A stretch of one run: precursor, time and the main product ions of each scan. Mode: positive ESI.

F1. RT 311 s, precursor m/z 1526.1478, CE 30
m/z: 86.0965, 125.0001, 184.0734, 742.5746, 768.5911, 784.5853, 1526.1531
int: 124, 59, 999, 50, 41, 89, 48

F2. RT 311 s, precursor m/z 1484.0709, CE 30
m/z: 86.0965, 125.0000, 184.0733, 304.1954, 601.5186, 742.5744
int: 72, 37, 999, 35, 326, 239

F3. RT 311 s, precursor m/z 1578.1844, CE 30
m/z: 86.0964, 104.1070, 124.9997, 184.0734, 185.0769, 198.0891, 304.2177, 768.5901, 769.5923, 810.6001, 811.6031
int: 119, 21, 59, 999, 74, 20, 25, 69, 62, 33, 32

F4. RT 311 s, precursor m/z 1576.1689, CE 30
m/z: 86.0963, 124.9998, 146.9816, 184.0734, 304.2156, 712.0713, 784.5797, 792.5879, 810.5932
int: 110, 56, 58, 999, 78, 24, 85, 72, 34

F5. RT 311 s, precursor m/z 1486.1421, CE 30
m/z: 86.0966, 124.9994, 184.0734, 185.0764, 304.2165, 601.5138, 602.5190, 718.5736, 742.5677, 743.5726, 744.5795, 768.5829, 1486.1252
int: 118, 48, 999, 68, 63, 23, 26, 42, 26, 61, 44, 28, 46

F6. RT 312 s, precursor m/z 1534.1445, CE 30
m/z: 86.0965, 124.9997, 184.0734, 304.2240, 742.5760, 766.5697, 768.5905, 792.5911
int: 101, 50, 999, 33, 69, 26, 94, 86

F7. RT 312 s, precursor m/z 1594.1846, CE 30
m/z: 86.0963, 124.9997, 184.0734, 185.0765, 303.1272, 304.2115, 312.9062, 470.3983, 784.5742, 785.5852, 810.5905, 811.6000
int: 120, 35, 999, 44, 20, 119, 23, 21, 73, 36, 75, 22

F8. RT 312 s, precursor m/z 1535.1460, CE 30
m/z: 86.0963, 124.9999, 184.0734, 185.0768, 304.1934, 304.2328, 742.5805, 768.5868, 769.5883, 793.5892
int: 109, 53, 999, 62, 28, 24, 24, 62, 63, 25

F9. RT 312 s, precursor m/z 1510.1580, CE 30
m/z: 86.0965, 124.9997, 184.0734, 742.5741, 768.5895, 1510.1602
int: 92, 43, 999, 74, 164, 44

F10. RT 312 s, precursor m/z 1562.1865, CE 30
m/z: 86.0964, 104.1069, 124.9998, 184.0734, 185.0765, 304.2046, 768.5885, 794.6029
int: 116, 23, 74, 999, 27, 29, 63, 77

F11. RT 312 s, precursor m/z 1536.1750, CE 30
m/z: 86.0965, 124.9998, 184.0734, 768.5892, 794.6039, 1536.1741
int: 92, 54, 999, 125, 30, 31

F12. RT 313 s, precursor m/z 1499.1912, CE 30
m/z: 86.0964, 104.1072, 124.9996, 184.0734, 304.2111, 731.6051, 768.5904
int: 98, 22, 52, 999, 42, 38, 107

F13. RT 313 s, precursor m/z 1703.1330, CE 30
m/z: 71.0856, 72.2122, 75.4468, 78.6505, 79.0544, 81.0701, 85.1012, 93.0702, 95.0854, 107.0854, 109.1009, 110.4745, 110.5967, 123.3411, 184.0736, 189.2439, 192.3822, 195.3425, 215.9379, 282.1971, 304.1937, 376.6697, 629.5509, 630.5556, 713.0065, 756.5011
int: 61, 45, 41, 40, 78, 183, 85, 63, 86, 47, 83, 43, 38, 38, 64, 48, 42, 45, 43, 41, 95, 52, 999, 742, 61, 43

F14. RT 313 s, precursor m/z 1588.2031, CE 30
m/z: 86.0964, 125.0002, 184.0734, 304.1986, 794.6046, 1588.1956
int: 108, 67, 999, 41, 205, 33

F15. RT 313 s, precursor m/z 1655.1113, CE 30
m/z: 86.0964, 145.2993, 184.0731, 185.5342, 221.9075, 224.4370, 304.2231, 341.3036, 563.8182, 613.7749, 625.5182
int: 78, 88, 999, 69, 73, 65, 231, 81, 75, 82, 651

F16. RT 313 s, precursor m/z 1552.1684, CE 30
m/z: 86.0965, 124.9999, 184.0733, 304.2006, 742.5742, 768.5885, 784.5884, 810.5968, 1552.1652
int: 115, 54, 999, 24, 33, 63, 42, 27, 48

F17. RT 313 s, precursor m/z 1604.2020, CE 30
m/z: 86.0964, 124.9998, 184.0734, 304.2004, 794.6050, 810.5967
int: 102, 58, 999, 26, 68, 42

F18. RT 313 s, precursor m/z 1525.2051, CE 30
m/z: 86.0965, 124.9999, 184.0734, 731.6053, 794.6053, 1525.2072
int: 111, 57, 999, 31, 77, 23

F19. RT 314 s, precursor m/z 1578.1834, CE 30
m/z: 86.0965, 125.0000, 184.0734, 198.0893, 768.5894, 784.5833, 794.6077, 810.5956, 1578.1871
int: 105, 67, 999, 23, 38, 42, 65, 34, 43

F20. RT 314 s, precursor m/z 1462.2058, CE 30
m/z: 86.0965, 124.9999, 184.0734, 731.6058
int: 93, 54, 999, 78

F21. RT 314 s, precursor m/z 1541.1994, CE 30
m/z: 86.0965, 104.1071, 124.9999, 184.0734, 731.6080, 810.6016, 1541.1857
int: 90, 21, 51, 999, 50, 73, 33

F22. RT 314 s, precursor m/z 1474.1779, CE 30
m/z: 86.0964, 124.9998, 184.0734, 185.0769, 304.2040, 731.5955, 732.6074, 742.5732, 743.5773, 1474.1804
int: 90, 58, 999, 62, 23, 37, 30, 32, 37, 41

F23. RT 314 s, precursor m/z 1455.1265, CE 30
m/z: 86.0965, 124.9998, 184.0734, 731.6075
int: 77, 41, 999, 88

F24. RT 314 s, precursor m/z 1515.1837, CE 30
m/z: 86.0965, 104.1069, 124.9999, 184.0734, 731.6068, 784.5853, 1515.1766
int: 120, 22, 60, 999, 51, 70, 28

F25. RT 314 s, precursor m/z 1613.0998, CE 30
m/z: 79.0543, 81.0699, 83.0857, 91.0542, 93.0700, 95.0856, 97.0650, 105.0700, 107.0854, 109.1010, 117.0701, 119.0855, 121.1013, 129.0546, 131.0855, 133.1013, 135.1156, 145.1011, 171.1179, 184.0737, 203.1797, 266.2835, 269.2260, 279.2690, 304.2160, 361.2736, 364.2611, 577.9074, 583.5077, 711.8295, 724.5322
int: 86, 132, 22, 108, 118, 101, 37, 81, 35, 35, 25, 105, 108, 34, 39, 71, 22, 25, 21, 77, 87, 132, 43, 83, 110, 999, 546, 23, 131, 26, 70

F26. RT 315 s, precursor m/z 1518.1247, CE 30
m/z: 86.0963, 124.9997, 184.0733, 185.0769, 794.6055, 795.6076
int: 77, 49, 999, 75, 131, 126

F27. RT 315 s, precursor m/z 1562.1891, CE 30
m/z: 86.0964, 124.9998, 184.0734, 185.0772, 198.0887, 304.2138, 753.5706, 768.5933, 769.5831, 794.6030, 795.6062
int: 116, 64, 999, 73, 20, 87, 20, 30, 57, 30, 65

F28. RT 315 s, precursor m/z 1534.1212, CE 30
m/z: 86.0964, 125.0001, 184.0734, 185.0768, 304.1990, 810.6030, 811.6044
int: 59, 37, 999, 64, 24, 118, 129

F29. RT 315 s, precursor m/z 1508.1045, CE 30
m/z: 86.0964, 124.9998, 184.0734, 784.5853
int: 80, 49, 999, 234

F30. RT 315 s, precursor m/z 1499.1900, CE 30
m/z: 86.0965, 124.9999, 184.0734, 304.2024, 731.6028, 768.5892, 1499.1943
int: 103, 69, 999, 38, 39, 81, 23

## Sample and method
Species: Homo sapiens
Instrument: Thermo Q Exactive HF hybrid Orbitrap
Material: iPSC-derived cardiomyocytes
Method: reversed phase C18, positive mode
Time: 6 days
Mass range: highmz
Treatment: fatty acid supplementation
Genotype: HADHA knockout
Dataset: TFPa/HADHA is required for fatty acid beta-oxidation and cardiolipin re-modeling in human cardiomyocytes (part-I)
Repository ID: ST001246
